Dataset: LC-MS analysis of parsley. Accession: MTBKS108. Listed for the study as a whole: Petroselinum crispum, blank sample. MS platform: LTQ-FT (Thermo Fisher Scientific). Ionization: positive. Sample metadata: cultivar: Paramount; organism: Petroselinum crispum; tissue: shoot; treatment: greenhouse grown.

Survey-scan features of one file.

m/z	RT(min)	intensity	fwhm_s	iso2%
520.3389	11.88	5.7e4	18	-
518.8377	11.88	5.6e4	33	-
671.9631	11.88	5.5e4	31	-
789.2398	11.88	5.2e4	26	-
560.7584	11.88	5.1e4	33	-
920.7737	11.88	5.1e4	23	-
966.1235	11.88	5.0e4	29	-
479.8501	11.88	4.8e4	34	-
518.4636	11.88	4.8e4	29	-
394.6287	11.88	4.0e4	20	-
480.7055	11.88	3.9e4	19	-
481.7787	11.88	3.9e4	33	-
561.6340	11.88	3.8e4	47	-
294.1424	11.88	3.2e4	12	-
837.2091	11.88	2.8e4	25	-
959.6777	11.92	1.3e5	33	-
612.6467	11.92	1.2e5	29	-
480.4077	11.92	1.2e5	10	-
561.1957	11.92	1.2e5	53	-
613.8520	11.92	1.1e5	14	-
690.5823	11.92	1.0e5	24	-
563.8357	11.92	1.0e5	33	-
736.6287	11.92	1.0e5	18	-
1348.9214	11.92	8.7e4	31	-
683.3054	11.92	8.1e4	11	-
1343.8815	11.92	6.9e4	33	-
520.4647	11.92	6.7e4	27	-
481.1342	11.92	6.5e4	34	-
562.0731	11.92	6.5e4	51	-
409.2417	11.92	6.4e4	26	-
502.2512	11.92	5.2e4	22	-
839.1626	11.92	5.2e4	51	-
381.0177	11.92	4.9e4	16	-
518.3393	11.92	4.1e4	31	-
356.4368	11.92	3.7e4	21	-
1118.8688	11.92	3.5e4	24	-
518.7128	11.92	3.5e4	36	-
450.7882	11.92	3.2e4	27	-
846.0242	11.92	3.1e4	16	-
334.8365	11.92	3.1e4	22	-
